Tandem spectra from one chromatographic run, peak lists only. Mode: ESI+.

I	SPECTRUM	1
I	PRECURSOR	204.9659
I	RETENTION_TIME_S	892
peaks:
97.964 0.098
135.944 0.101
138.963 0.098
146.957 0.187
159.975 0.120
160.015 0.376
163.947 0.177
172.024 0.149
181.952 0.152
183.027 0.101
186.941 0.155
190.037 0.104
192.037 1.000
204.967 0.244
$$$$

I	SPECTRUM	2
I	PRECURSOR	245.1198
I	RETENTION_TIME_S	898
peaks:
77.038 0.126
102.045 0.113
128.951 0.104
131.047 0.145
178.984 0.113
185.058 0.182
188.047 0.123
189.052 0.538
190.060 0.113
201.053 0.201
216.112 0.104
243.063 0.251
243.102 0.733
245.118 1.000
$$$$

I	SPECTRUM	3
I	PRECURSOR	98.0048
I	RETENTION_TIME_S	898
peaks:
86.005 0.093
87.004 1.000
90.948 0.144
95.010 0.077
96.009 0.433
$$$$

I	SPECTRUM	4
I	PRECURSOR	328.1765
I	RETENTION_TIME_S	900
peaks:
143.085 0.255
190.874 0.261
213.053 0.320
237.878 0.275
241.045 0.601
245.889 0.261
255.061 0.333
263.906 0.810
267.132 0.255
271.061 0.333
271.096 0.712
281.909 0.464
282.889 1.000
285.108 0.869
$$$$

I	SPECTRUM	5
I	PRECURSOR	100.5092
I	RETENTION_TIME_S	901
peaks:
87.004 1.000
90.947 0.107
96.009 0.478
97.008 0.049
$$$$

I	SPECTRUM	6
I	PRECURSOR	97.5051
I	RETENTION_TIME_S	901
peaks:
77.997 0.103
87.003 1.000
90.947 0.227
92.950 0.055
$$$$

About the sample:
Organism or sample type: Citrus sinensis
Mass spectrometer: maXis 4G
Preparation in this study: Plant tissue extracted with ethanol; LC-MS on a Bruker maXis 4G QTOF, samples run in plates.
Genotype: rootstock: Swingle
Health: Sick
Hlb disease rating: 3.5
Strain: Hamlin
Material: Roots
Title: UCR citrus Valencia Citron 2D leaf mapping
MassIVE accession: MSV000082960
